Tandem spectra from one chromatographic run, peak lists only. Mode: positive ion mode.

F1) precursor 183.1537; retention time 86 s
183.151 = 36
157.145 = 9
156.140 = 100
85.065 = 3
72.080 = 41

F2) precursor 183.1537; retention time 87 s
183.150 = 42
159.971 = 2
157.143 = 8
156.139 = 100
141.966 = 3
85.066 = 2
72.080 = 42

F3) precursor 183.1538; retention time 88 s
183.152 = 47
157.143 = 12
156.140 = 100
141.960 = 3
85.064 = 3
73.085 = 4
72.080 = 36

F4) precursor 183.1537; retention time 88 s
183.151 = 39
157.143 = 9
156.140 = 100
72.080 = 43

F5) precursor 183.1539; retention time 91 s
183.151 = 32
157.143 = 11
156.139 = 100
141.957 = 3
85.063 = 6
72.080 = 48

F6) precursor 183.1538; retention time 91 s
183.151 = 40
157.141 = 9
156.140 = 100
85.064 = 3
72.080 = 27

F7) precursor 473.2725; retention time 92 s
459.223 = 28
457.802 = 31
456.774 = 31
439.280 = 30
415.200 = 54
413.282 = 42
411.885 = 27
411.167 = 29
408.098 = 28
397.248 = 43
397.212 = 39
369.245 = 29
309.151 = 39
306.999 = 29
299.147 = 28
293.151 = 42
281.134 = 41
280.180 = 46
279.186 = 45
269.157 = 46
264.180 = 33
251.162 = 38
177.089 = 28
171.066 = 100
133.067 = 31
121.101 = 38
119.084 = 64
88.072 = 31

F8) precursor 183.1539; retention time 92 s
183.151 = 35
157.140 = 2
156.139 = 100
85.064 = 5
72.079 = 36

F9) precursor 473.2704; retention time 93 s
473.266 = 100
471.340 = 4
471.234 = 3
459.219 = 13
453.772 = 3
437.332 = 4
436.763 = 3
415.209 = 7
413.265 = 8
397.220 = 7
389.261 = 3
337.197 = 3
297.188 = 4
287.160 = 3
285.190 = 3
284.200 = 4
283.186 = 4
280.157 = 4
279.179 = 9
252.196 = 4
199.074 = 4
194.122 = 3
171.067 = 4
170.071 = 3
167.123 = 3
141.124 = 3
119.086 = 9
103.076 = 4

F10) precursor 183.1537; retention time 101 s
183.150 = 40
159.972 = 2
157.142 = 10
156.139 = 100
141.959 = 4
85.064 = 6
72.080 = 49

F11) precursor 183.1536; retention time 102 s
157.143 = 10
156.140 = 100
113.964 = 2
85.079 = 3
85.064 = 4
72.080 = 47

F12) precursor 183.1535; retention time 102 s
183.151 = 39
157.140 = 9
156.139 = 100
141.961 = 3
137.129 = 2
85.069 = 4
73.086 = 2
72.102 = 2
72.080 = 43

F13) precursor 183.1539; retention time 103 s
183.151 = 32
157.142 = 5
156.139 = 100
141.959 = 2
72.080 = 28

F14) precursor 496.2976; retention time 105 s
481.268 = 6
480.263 = 33
479.261 = 100
462.247 = 4
461.259 = 8
419.248 = 4
401.234 = 4
373.230 = 5
331.193 = 13
314.181 = 4
313.182 = 21
303.196 = 11
296.178 = 5
295.170 = 25
286.190 = 7
285.191 = 16
267.174 = 9
243.173 = 6
227.142 = 4
223.134 = 8
207.139 = 4
203.106 = 4
189.127 = 6
163.112 = 6
161.100 = 4
151.078 = 4
135.116 = 5
93.072 = 5

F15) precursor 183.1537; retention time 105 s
183.151 = 38
159.971 = 2
157.143 = 8
156.140 = 100
141.956 = 5
85.064 = 2
73.084 = 4
72.080 = 49

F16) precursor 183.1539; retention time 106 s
183.150 = 41
157.140 = 7
156.139 = 100
148.979 = 3
123.045 = 2
72.080 = 48

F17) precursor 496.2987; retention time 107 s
481.265 = 7
480.321 = 3
480.266 = 24
479.332 = 4
479.264 = 100
461.248 = 11
419.248 = 4
401.231 = 4
391.231 = 3
373.234 = 5
331.188 = 12
314.184 = 6
313.181 = 24
304.201 = 3
303.198 = 5
296.172 = 3
295.170 = 19
285.183 = 18
277.167 = 3
269.189 = 6
267.175 = 12
253.161 = 6
243.176 = 3
225.164 = 5
175.114 = 3
163.115 = 5
151.110 = 4
95.088 = 3

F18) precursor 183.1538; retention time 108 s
183.152 = 44
159.973 = 2
157.142 = 10
156.139 = 100
141.960 = 6
113.960 = 3
85.063 = 5
72.935 = 2
72.080 = 39

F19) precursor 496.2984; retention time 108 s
481.274 = 6
480.266 = 26
479.263 = 100
461.256 = 10
419.246 = 6
401.230 = 6
373.237 = 7
331.247 = 3
331.189 = 13
314.179 = 5
313.235 = 3
313.181 = 19
303.193 = 6
296.170 = 3
295.168 = 18
285.186 = 19
277.160 = 3
269.196 = 3
267.176 = 12
253.161 = 7
243.173 = 3
225.166 = 4
223.140 = 5
189.126 = 3
177.131 = 3
163.114 = 3
151.113 = 5
127.076 = 3

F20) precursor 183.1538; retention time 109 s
159.970 = 2
157.146 = 4
156.169 = 2
156.139 = 100
141.958 = 3
85.062 = 3
72.080 = 30

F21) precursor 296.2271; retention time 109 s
296.223 = 8
279.235 = 2
223.133 = 15
219.175 = 2
185.116 = 2
185.085 = 5
168.077 = 8
167.071 = 100
159.076 = 2
150.066 = 5
149.060 = 75
148.987 = 2
121.069 = 3
107.048 = 50

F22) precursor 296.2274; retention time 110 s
223.136 = 13
168.073 = 11
167.072 = 100
150.063 = 4
149.061 = 60
140.146 = 2
108.052 = 6
107.048 = 42

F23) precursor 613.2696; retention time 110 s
555.254 = 6
555.229 = 5
554.240 = 27
553.240 = 100
495.212 = 8
494.219 = 19
493.218 = 63
331.130 = 4
312.169 = 3
311.163 = 8
309.146 = 3
294.158 = 8
293.156 = 11
284.170 = 4
281.160 = 4
269.154 = 3
265.164 = 3
264.146 = 5
263.146 = 6
253.141 = 3
253.127 = 3
253.122 = 3
235.146 = 5
221.136 = 4
207.120 = 3
174.095 = 3
125.042 = 5
124.040 = 10

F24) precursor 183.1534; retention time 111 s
183.151 = 43
159.972 = 3
157.141 = 10
156.139 = 100
141.959 = 3
85.064 = 3
72.080 = 56

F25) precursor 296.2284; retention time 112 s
296.227 = 6
223.133 = 9
168.074 = 10
167.071 = 100
150.062 = 5
149.060 = 59
108.053 = 2
107.048 = 39

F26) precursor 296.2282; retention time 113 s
296.224 = 8
223.135 = 6
168.073 = 9
167.071 = 100
150.063 = 4
149.061 = 75
108.052 = 3
107.049 = 43

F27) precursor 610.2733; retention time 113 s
553.242 = 13
550.238 = 10
493.223 = 6
416.184 = 15
367.190 = 12
353.175 = 14
312.169 = 7
311.165 = 26
294.158 = 24
293.153 = 100
291.143 = 7
283.171 = 14
281.153 = 19
275.142 = 15
266.166 = 7
265.159 = 36
264.142 = 8
263.144 = 59
251.144 = 18
249.128 = 7
247.150 = 12
245.130 = 7
235.149 = 31
223.152 = 12
223.113 = 6
221.134 = 11
173.096 = 21
124.039 = 54

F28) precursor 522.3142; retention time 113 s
506.280 = 9
505.275 = 32
487.266 = 19
427.258 = 6
367.233 = 7
357.200 = 16
339.194 = 11
329.194 = 5
315.195 = 14
298.188 = 28
297.185 = 100
280.179 = 18
279.175 = 97
270.196 = 6
269.191 = 30
251.182 = 30
241.121 = 7
239.149 = 8
237.129 = 16
223.114 = 6
215.106 = 8
213.129 = 10
211.114 = 10
197.119 = 7
187.112 = 6
173.097 = 9
161.098 = 16
137.098 = 22

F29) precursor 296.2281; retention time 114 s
296.225 = 5
223.133 = 10
168.076 = 7
167.071 = 100
150.063 = 5
149.061 = 62
108.052 = 3
107.049 = 42

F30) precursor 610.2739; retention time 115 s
610.268 = 14
553.239 = 10
550.238 = 6
434.194 = 6
416.184 = 13
367.190 = 9
353.174 = 13
311.165 = 25
309.151 = 7
294.157 = 19
293.155 = 100
283.170 = 13
281.155 = 17
275.143 = 13
266.164 = 11
265.160 = 38
264.146 = 12
263.145 = 50
253.159 = 8
251.142 = 18
247.150 = 12
235.149 = 23
233.134 = 9
223.150 = 12
221.135 = 12
175.115 = 7
173.097 = 15
124.040 = 50

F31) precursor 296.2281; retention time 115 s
223.133 = 13
168.074 = 11
167.071 = 100
150.064 = 6
149.061 = 70
121.066 = 3
107.049 = 42

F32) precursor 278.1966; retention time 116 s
261.149 = 4
234.137 = 30
233.174 = 3
233.133 = 100
218.109 = 8
217.911 = 3
217.204 = 4
207.115 = 3
205.108 = 17
203.104 = 3
191.083 = 25
186.800 = 4
181.085 = 3
179.080 = 3
165.846 = 4
163.153 = 3
155.085 = 8
149.028 = 16
142.011 = 3
141.069 = 5
129.073 = 5
118.081 = 5
117.070 = 34
115.053 = 3
106.077 = 3
105.070 = 27
91.055 = 37
89.081 = 3

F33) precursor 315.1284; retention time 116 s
299.262 = 2
299.198 = 3
298.199 = 4
280.265 = 3
257.187 = 3
256.190 = 8
238.178 = 4
211.138 = 3
201.130 = 4
201.124 = 3
200.130 = 22
183.126 = 7
182.120 = 43
155.112 = 6
150.064 = 13
149.061 = 100
147.073 = 2
137.103 = 3
136.113 = 11
109.098 = 6
105.033 = 8
81.070 = 2

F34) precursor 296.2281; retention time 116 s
223.134 = 8
185.082 = 3
168.075 = 11
167.072 = 100
150.063 = 4
149.061 = 65
108.054 = 4
107.049 = 39

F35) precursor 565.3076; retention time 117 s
400.219 = 16
399.216 = 77
389.235 = 13
329.173 = 28
312.170 = 25
311.164 = 96
301.182 = 18
297.183 = 15
293.153 = 15
283.171 = 38
279.173 = 21
272.138 = 24
271.134 = 100
253.162 = 17
253.125 = 46
243.142 = 28
241.124 = 46
225.128 = 21
223.113 = 46
213.129 = 29
211.115 = 56
195.118 = 19
175.113 = 72
173.097 = 21
135.082 = 20
133.065 = 43
105.034 = 43
91.054 = 15

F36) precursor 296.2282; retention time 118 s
223.135 = 5
185.082 = 3
168.075 = 8
167.072 = 100
150.063 = 7
149.061 = 67
121.065 = 2
108.052 = 3
107.050 = 49

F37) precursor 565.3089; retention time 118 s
400.223 = 18
399.217 = 73
329.176 = 26
312.168 = 17
311.167 = 85
301.181 = 20
297.190 = 21
293.156 = 14
283.172 = 38
279.177 = 43
272.139 = 19
271.135 = 100
253.165 = 12
253.124 = 53
251.180 = 18
243.139 = 13
241.123 = 35
225.130 = 27
223.114 = 23
213.130 = 27
211.114 = 44
195.119 = 17
183.117 = 16
175.114 = 51
173.097 = 14
135.082 = 18
133.066 = 30
105.034 = 40

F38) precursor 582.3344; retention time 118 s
399.218 = 39
329.176 = 21
312.170 = 14
311.166 = 63
293.156 = 15
283.169 = 22
281.156 = 14
272.138 = 16
271.135 = 79
265.159 = 14
263.145 = 11
253.159 = 18
253.125 = 32
243.139 = 12
241.123 = 15
225.129 = 16
223.114 = 17
213.129 = 14
211.114 = 21
175.113 = 29
173.097 = 13
165.092 = 22
147.082 = 11
145.066 = 38
135.083 = 17
133.065 = 15
124.040 = 100
105.035 = 22

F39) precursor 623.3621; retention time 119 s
505.229 = 25
397.193 = 30
379.190 = 30
369.161 = 27
327.155 = 64
321.150 = 27
311.170 = 38
309.151 = 77
299.160 = 42
297.150 = 54
293.154 = 31
291.142 = 50
281.153 = 41
279.141 = 38
277.180 = 20
266.154 = 26
263.144 = 43
261.127 = 30
255.144 = 22
253.125 = 25
251.143 = 46
247.157 = 20
237.137 = 22
193.108 = 22
175.077 = 26
173.099 = 100
124.042 = 23
109.066 = 36

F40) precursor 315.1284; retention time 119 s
299.253 = 2
256.191 = 9
239.185 = 3
238.179 = 6
237.117 = 2
211.175 = 5
200.130 = 8
183.119 = 2
182.119 = 44
164.108 = 8
155.114 = 4
150.064 = 12
149.061 = 100
136.111 = 8
131.083 = 2
105.033 = 10

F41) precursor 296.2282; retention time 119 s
223.136 = 9
219.177 = 2
168.076 = 11
167.072 = 100
150.064 = 5
149.061 = 56
108.053 = 4
107.050 = 45

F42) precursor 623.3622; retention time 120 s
441.212 = 26
413.190 = 30
397.199 = 46
359.179 = 23
351.158 = 22
329.173 = 22
327.176 = 31
321.153 = 26
309.152 = 100
307.133 = 23
299.166 = 22
297.150 = 34
293.153 = 56
291.142 = 33
281.157 = 64
279.147 = 36
267.139 = 33
265.159 = 50
263.146 = 60
261.128 = 29
255.138 = 23
249.126 = 22
245.138 = 32
235.151 = 27
227.110 = 23
211.113 = 21
173.098 = 80
124.038 = 31

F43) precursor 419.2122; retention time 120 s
341.168 = 11
272.143 = 21
271.132 = 32
254.127 = 24
253.124 = 100
243.139 = 29
241.122 = 25
229.126 = 16
226.131 = 9
225.128 = 58
224.119 = 10
223.113 = 47
211.112 = 85
209.099 = 9
207.121 = 23
197.133 = 12
195.122 = 11
193.105 = 12
183.119 = 25
181.103 = 19
175.072 = 17
167.072 = 10
153.093 = 19
136.083 = 10
135.081 = 82
133.067 = 53
93.069 = 26
91.054 = 46

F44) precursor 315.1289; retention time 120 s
269.199 = 3
256.190 = 10
239.169 = 3
238.182 = 3
200.128 = 10
183.120 = 7
182.119 = 45
165.093 = 3
164.109 = 4
155.109 = 4
150.064 = 14
149.062 = 100
136.113 = 6
121.096 = 3
109.099 = 3
105.032 = 11
99.042 = 3
84.044 = 3

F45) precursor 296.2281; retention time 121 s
223.134 = 8
168.074 = 9
167.072 = 100
150.066 = 10
149.061 = 60
108.054 = 2
107.049 = 37

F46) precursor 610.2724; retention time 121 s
610.273 = 14
416.185 = 16
367.190 = 15
353.175 = 15
311.163 = 33
295.168 = 19
294.158 = 23
293.155 = 100
283.171 = 13
281.154 = 16
277.159 = 12
275.144 = 16
266.163 = 13
265.160 = 47
264.148 = 12
263.145 = 67
253.162 = 11
251.143 = 19
249.165 = 11
247.152 = 18
235.149 = 34
233.132 = 9
223.150 = 17
223.113 = 11
221.135 = 15
173.097 = 21
131.086 = 9
124.040 = 73

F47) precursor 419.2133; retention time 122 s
359.187 = 13
272.135 = 18
271.133 = 66
254.127 = 44
253.125 = 93
241.123 = 37
236.121 = 14
229.120 = 26
225.128 = 79
223.113 = 28
213.128 = 21
213.078 = 18
212.116 = 33
211.112 = 100
207.117 = 31
197.133 = 22
192.093 = 18
183.119 = 45
181.103 = 24
175.076 = 13
155.085 = 20
153.091 = 31
136.091 = 14
135.080 = 93
133.065 = 83
107.047 = 19
93.070 = 68
91.054 = 38

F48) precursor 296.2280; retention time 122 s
223.135 = 12
168.074 = 12
167.071 = 100
150.066 = 6
149.061 = 64
108.052 = 3
107.049 = 49

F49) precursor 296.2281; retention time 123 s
296.224 = 10
223.133 = 9
168.076 = 10
167.072 = 100
150.063 = 5
149.061 = 63
107.049 = 37

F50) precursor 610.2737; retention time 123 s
550.240 = 10
416.184 = 18
367.191 = 13
353.173 = 13
337.183 = 9
311.164 = 31
295.168 = 21
294.159 = 20
293.155 = 100
283.169 = 15
281.156 = 16
277.156 = 10
275.144 = 11
266.162 = 9
265.160 = 50
264.148 = 14
263.144 = 62
253.158 = 12
251.144 = 21
247.149 = 17
235.149 = 36
233.133 = 8
223.149 = 15
221.134 = 11
203.108 = 8
173.098 = 19
131.086 = 10
124.040 = 80

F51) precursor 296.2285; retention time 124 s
223.133 = 10
168.077 = 8
167.071 = 100
150.063 = 5
149.061 = 71
121.065 = 2
108.052 = 4
107.050 = 43

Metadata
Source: Euphorbia myrsinites
Mass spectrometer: Maxis II q-TOF
Preparation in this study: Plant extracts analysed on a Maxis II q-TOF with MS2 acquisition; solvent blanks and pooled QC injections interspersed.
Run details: material: stem
Study: Various plant parts
Tags: Euphorbia, LC-MS
Repository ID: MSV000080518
